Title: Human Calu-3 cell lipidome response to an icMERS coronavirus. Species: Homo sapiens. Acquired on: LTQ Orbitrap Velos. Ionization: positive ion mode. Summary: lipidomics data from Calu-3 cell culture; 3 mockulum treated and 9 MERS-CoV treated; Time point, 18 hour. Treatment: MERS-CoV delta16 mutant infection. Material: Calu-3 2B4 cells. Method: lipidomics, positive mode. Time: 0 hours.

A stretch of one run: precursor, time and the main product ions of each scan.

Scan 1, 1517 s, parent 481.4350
Peak m/z | 197.2050 | 267.1282 | 281.2048 | 309.2708 | 323.3015 | 333.2728 | 337.2828 | 340.4207 | 393.4479 | 396.2925 | 397.3444 | 407.4703 | 421.3070 | 422.2082 | 423.4138 | 424.6772 | 425.4587 | 444.8955 | 445.5379 | 449.5181 | 463.3878 | 464.4995 | 473.3876
Abundance | 4 | 6 | 4 | 5 | 4 | 5 | 7 | 4 | 8 | 5 | 4 | 7 | 21 | 6 | 21 | 6 | 6 | 5 | 9 | 6 | 100 | 25 | 4

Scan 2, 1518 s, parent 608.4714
Peak m/z | 309.2736 | 552.4694 | 590.5490 | 591.5021
Abundance | 38 | 5 | 14 | 100

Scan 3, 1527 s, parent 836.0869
Peak m/z | 183.9438 | 198.9922 | 230.0112 | 251.8295 | 341.3658 | 355.9081 | 356.7493 | 385.3877 | 510.3304 | 575.5517 | 596.9747 | 598.2270 | 606.2484 | 650.5682 | 651.6574 | 664.8436 | 670.1488 | 695.6464 | 700.8884 | 701.6993 | 734.4558 | 737.6730 | 747.5810 | 748.5088 | 749.5764 | 751.3553 | 776.4100 | 777.6190 | 783.5562 | 793.5017 | 799.7501 | 800.5035 | 805.2819 | 817.7313 | 818.6501 | 819.7410
Abundance | 6 | 9 | 11 | 8 | 12 | 22 | 7 | 9 | 6 | 12 | 10 | 7 | 8 | 11 | 41 | 10 | 8 | 8 | 11 | 9 | 6 | 7 | 12 | 100 | 36 | 9 | 13 | 11 | 6 | 12 | 7 | 6 | 11 | 17 | 43 | 7

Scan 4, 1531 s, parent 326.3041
Peak m/z | 95.0853 | 96.0882 | 97.1009 | 99.0800 | 107.0861 | 109.1011 | 111.1167 | 121.1022 | 123.1168 | 125.1325 | 135.1165 | 137.1326 | 149.1329 | 151.1486 | 163.1477 | 164.9204 | 165.1640 | 183.1749 | 191.1775 | 224.9793 | 233.0381 | 249.2574 | 251.0425 | 266.0038 | 266.9898 | 267.2684 | 280.2999 | 289.2899 | 296.2949 | 298.3102 | 308.2948
Abundance | 98 | 7 | 55 | 7 | 5 | 91 | 31 | 5 | 49 | 5 | 15 | 16 | 9 | 13 | 7 | 6 | 10 | 4 | 5 | 7 | 5 | 13 | 5 | 7 | 14 | 100 | 9 | 6 | 8 | 62 | 54

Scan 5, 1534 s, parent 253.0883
Peak m/z | 59.0596 | 81.0401 | 95.1193 | 109.0795 | 111.1521 | 123.0069 | 139.1400 | 151.0773 | 169.0265 | 179.2130 | 192.9859 | 194.9816 | 196.1182 | 207.1485 | 211.0158 | 217.1270 | 235.1499 | 236.2092
Abundance | 19 | 5 | 5 | 4 | 5 | 5 | 4 | 7 | 9 | 5 | 29 | 55 | 20 | 9 | 44 | 18 | 100 | 7

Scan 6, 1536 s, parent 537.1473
Peak m/z | 153.0285 | 221.0823 | 253.0562 | 255.1559 | 281.1761 | 282.1112 | 283.1377 | 295.2809 | 299.1342 | 309.7435 | 327.2441 | 335.3688 | 343.3061 | 361.4094 | 373.3158 | 421.4771 | 423.4850 | 431.3811 | 452.2191 | 452.9071 | 455.1411 | 463.4904 | 476.5016 | 477.3670 | 478.6660 | 479.3936 | 491.6507 | 493.4413 | 501.5205 | 504.1836 | 518.5170 | 519.4914 | 520.3829 | 522.4116 | 525.4572 | 528.7282
Abundance | 7 | 6 | 7 | 6 | 15 | 19 | 13 | 5 | 6 | 5 | 5 | 5 | 7 | 5 | 6 | 5 | 6 | 5 | 15 | 7 | 7 | 16 | 14 | 38 | 8 | 10 | 7 | 8 | 8 | 48 | 34 | 100 | 94 | 7 | 8 | 14

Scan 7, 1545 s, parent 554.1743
Peak m/z | 117.0113 | 199.1575 | 283.2519 | 311.3640 | 382.4130 | 441.4804 | 442.4455 | 449.5373 | 451.3329 | 453.6921 | 469.2271 | 483.4632 | 491.3785 | 493.5740 | 494.4495 | 495.6025 | 518.6046 | 519.3963 | 535.4518 | 536.4385 | 537.3983 | 545.0903 | 546.5886
Abundance | 4 | 4 | 4 | 8 | 4 | 6 | 4 | 5 | 100 | 4 | 13 | 5 | 6 | 14 | 10 | 12 | 5 | 17 | 22 | 80 | 69 | 4 | 5

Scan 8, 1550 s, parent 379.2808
Peak m/z | 109.0768 | 123.0126 | 257.2920 | 319.2557 | 321.3509 | 323.1904 | 333.3388 | 343.3355 | 351.2963 | 361.3055 | 362.2839
Abundance | 5 | 7 | 4 | 9 | 9 | 12 | 8 | 17 | 5 | 100 | 5

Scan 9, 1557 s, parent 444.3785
Peak m/z | 176.9373 | 311.2681 | 426.4015 | 427.2975 | 444.3828
Abundance | 5 | 100 | 10 | 11 | 8

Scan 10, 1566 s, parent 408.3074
Peak m/z | 220.1013 | 221.1048 | 222.1215 | 248.1435 | 249.1519 | 250.1397 | 266.1260 | 267.1219 | 294.2305 | 334.3464 | 362.3222 | 389.4312 | 390.3428 | 406.3765
Abundance | 15 | 92 | 19 | 15 | 28 | 100 | 76 | 10 | 6 | 7 | 63 | 8 | 10 | 9

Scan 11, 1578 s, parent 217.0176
Peak m/z | 115.1235 | 155.0180 | 157.0256 | 157.9499 | 161.1623 | 173.1346 | 175.1819 | 176.0115 | 189.0869 | 199.0805 | 199.8380
Abundance | 8 | 48 | 100 | 19 | 15 | 40 | 34 | 5 | 13 | 43 | 14

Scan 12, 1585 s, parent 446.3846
Peak m/z | 120.9664 | 128.9542 | 131.9537 | 167.9655 | 176.9925 | 177.9959 | 246.9875 | 366.3061 | 402.0904 | 428.2671
Abundance | 8 | 6 | 5 | 4 | 100 | 17 | 5 | 11 | 4 | 11

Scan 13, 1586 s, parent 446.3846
Peak m/z | 149.0302 | 176.8916 | 177.9771 | 267.1626 | 313.3174 | 317.1862 | 327.3198 | 342.1172 | 344.3191 | 361.1827 | 366.3246 | 367.4053 | 373.3845 | 386.2965 | 387.4684 | 388.2134 | 389.3742 | 390.3441 | 391.2531 | 401.3701 | 402.3133 | 410.4951 | 411.3920 | 418.4471 | 428.3342 | 429.2616 | 430.0938 | 431.2507 | 437.1340
Abundance | 6 | 38 | 13 | 5 | 7 | 7 | 5 | 11 | 4 | 5 | 6 | 15 | 9 | 4 | 4 | 10 | 24 | 15 | 4 | 5 | 5 | 7 | 8 | 8 | 81 | 82 | 100 | 6 | 6

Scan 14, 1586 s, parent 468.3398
Peak m/z | 294.3156 | 295.3190 | 296.3222 | 312.3262 | 313.3295 | 314.3326 | 393.2970 | 394.2978 | 450.3244 | 468.3337
Abundance | 59 | 50 | 100 | 17 | 15 | 39 | 5 | 13 | 19 | 14

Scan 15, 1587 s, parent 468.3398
Peak m/z | 312.3640 | 313.3669 | 314.3545 | 425.3627 | 448.5312 | 449.4018 | 450.3618
Abundance | 8 | 25 | 14 | 5 | 5 | 100 | 76

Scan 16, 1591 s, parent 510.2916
Peak m/z | 104.1069 | 167.9798 | 184.0734 | 449.2401 | 467.2505 | 510.2928
Abundance | 27 | 39 | 6 | 100 | 5 | 70

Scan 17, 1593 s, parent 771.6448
Peak m/z | 184.2159 | 306.9396 | 309.3524 | 340.3890 | 487.2473 | 488.3987 | 503.3954 | 510.4138 | 565.1440 | 572.2895 | 612.5085 | 630.5517 | 633.7838 | 643.5457 | 647.6362 | 650.0012 | 673.6758 | 674.5649 | 676.0198 | 686.4429 | 687.3527 | 690.3413 | 709.1105 | 711.5211 | 712.5201 | 713.4243 | 714.4625 | 727.3957 | 728.5840 | 731.6138 | 735.6595 | 736.7797 | 739.6823 | 743.6658 | 753.7864 | 754.7170
Abundance | 11 | 18 | 10 | 12 | 11 | 14 | 12 | 30 | 15 | 9 | 9 | 12 | 14 | 12 | 11 | 9 | 16 | 13 | 9 | 33 | 20 | 8 | 15 | 17 | 21 | 9 | 14 | 9 | 15 | 12 | 9 | 12 | 10 | 12 | 89 | 100

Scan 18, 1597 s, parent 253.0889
Peak m/z | 59.0912 | 109.1367 | 111.1313 | 123.0132 | 137.1118 | 138.0773 | 151.0741 | 169.0038 | 177.1599 | 178.1623 | 179.1281 | 188.8512 | 193.0372 | 194.9976 | 196.1633 | 207.1822 | 211.0099 | 235.1638 | 236.2255
Abundance | 18 | 8 | 7 | 8 | 7 | 8 | 15 | 10 | 4 | 7 | 5 | 5 | 28 | 68 | 23 | 5 | 52 | 100 | 10

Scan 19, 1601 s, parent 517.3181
Peak m/z | 116.9843 | 187.1642 | 321.2171 | 323.1444 | 376.3004 | 429.4709 | 432.0221 | 435.3705 | 443.3130 | 457.5280 | 459.2964 | 461.4738 | 481.4831 | 499.4122 | 500.7432
Abundance | 11 | 4 | 24 | 33 | 6 | 5 | 9 | 4 | 9 | 10 | 15 | 6 | 13 | 100 | 6

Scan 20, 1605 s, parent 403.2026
Peak m/z | 283.2634 | 291.0782 | 347.1409 | 403.2032
Abundance | 7 | 26 | 77 | 100

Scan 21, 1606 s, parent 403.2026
Peak m/z | 283.2290 | 284.3118 | 291.0088 | 329.3058 | 347.1317 | 384.4154 | 385.3606
Abundance | 12 | 4 | 6 | 4 | 100 | 26 | 23

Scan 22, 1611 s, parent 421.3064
Peak m/z | 193.0801 | 321.3259 | 331.3611 | 347.3639 | 358.4344 | 361.3268 | 363.2931 | 365.3112 | 375.4495 | 376.3948 | 385.4182 | 402.4706 | 403.4055 | 404.4663
Abundance | 9 | 5 | 4 | 9 | 5 | 29 | 14 | 8 | 8 | 10 | 10 | 4 | 100 | 9

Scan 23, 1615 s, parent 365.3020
Peak m/z | 95.0221 | 109.0204 | 111.1192 | 123.1030 | 137.0410 | 149.0314 | 151.0988 | 165.1374 | 179.1524 | 205.2222 | 207.2563 | 221.2600 | 247.2804 | 253.1191 | 281.2243 | 305.3177 | 307.3344 | 309.3105 | 321.2395 | 329.3520 | 347.3735 | 348.4156
Abundance | 5 | 11 | 4 | 14 | 8 | 6 | 9 | 14 | 6 | 6 | 5 | 6 | 4 | 6 | 5 | 11 | 32 | 9 | 4 | 16 | 100 | 5

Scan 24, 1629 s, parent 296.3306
Peak m/z | 97.1274 | 114.1029 | 156.1934 | 165.1878 | 170.0984 | 177.2261 | 184.1847 | 212.2570 | 222.2014 | 226.2428 | 233.2288 | 236.2278 | 240.2043 | 254.2598 | 278.2132 | 279.2243
Abundance | 5 | 5 | 5 | 4 | 4 | 6 | 5 | 4 | 4 | 8 | 8 | 6 | 4 | 9 | 58 | 100

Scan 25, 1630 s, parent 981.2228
Peak m/z | 429.2197 | 521.4426 | 547.4937 | 555.5854 | 574.6161 | 576.5309 | 618.3580 | 621.0581 | 652.9271 | 686.2808 | 689.3087 | 710.5420 | 711.2448 | 737.6010 | 776.4934 | 805.2526 | 817.3008 | 840.6110 | 859.7182 | 863.4402 | 866.7174 | 871.2553 | 894.5562 | 896.4764 | 907.3307 | 919.2914 | 921.0250 | 925.0850 | 935.8548 | 937.1563 | 959.0536 | 960.9186 | 962.9514 | 963.6343 | 964.7272 | 968.7875
Abundance | 30 | 13 | 12 | 20 | 12 | 15 | 13 | 15 | 24 | 13 | 21 | 17 | 58 | 12 | 16 | 21 | 18 | 15 | 17 | 18 | 25 | 19 | 21 | 100 | 15 | 16 | 17 | 29 | 16 | 29 | 24 | 29 | 36 | 73 | 16 | 14

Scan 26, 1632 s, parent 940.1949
Peak m/z | 339.9400 | 566.2024 | 584.2638 | 853.6774 | 922.9415
Abundance | 15 | 100 | 41 | 4 | 11

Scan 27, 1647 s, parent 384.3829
Peak m/z | 103.0450 | 125.0161 | 175.1091 | 300.3416 | 312.3713 | 321.2474 | 323.3202 | 324.2747 | 328.3014 | 337.3291 | 340.4058 | 342.3726 | 349.3261 | 355.4361 | 356.3667 | 366.3660 | 367.3135
Abundance | 15 | 4 | 5 | 6 | 4 | 5 | 8 | 13 | 8 | 12 | 30 | 5 | 5 | 18 | 17 | 100 | 55

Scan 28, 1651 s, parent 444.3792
Peak m/z | 109.0667 | 188.2115 | 300.3051 | 310.3742 | 311.3829 | 325.2800 | 359.3374 | 384.3557 | 386.4342 | 388.3182 | 400.4016 | 426.4429 | 427.3409
Abundance | 5 | 6 | 82 | 4 | 16 | 16 | 4 | 9 | 16 | 18 | 4 | 100 | 21

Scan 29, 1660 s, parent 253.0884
Peak m/z | 59.0839 | 95.1264 | 109.0820 | 123.1391 | 135.1355 | 137.1806 | 138.1452 | 139.1577 | 151.1484 | 155.1130 | 169.0862 | 177.1289 | 191.2009 | 192.9441 | 195.0466 | 196.1984 | 197.1773 | 210.9925 | 217.2122 | 235.2029 | 236.1672
Abundance | 24 | 9 | 11 | 11 | 8 | 7 | 14 | 7 | 11 | 5 | 8 | 6 | 4 | 35 | 80 | 26 | 5 | 58 | 12 | 100 | 15

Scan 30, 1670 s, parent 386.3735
Peak m/z | 128.9528 | 218.1259 | 282.3162 | 300.3260 | 324.3274 | 325.3298 | 326.3083 | 350.3773 | 367.3786 | 368.3886
Abundance | 6 | 7 | 6 | 8 | 7 | 34 | 4 | 8 | 5 | 100
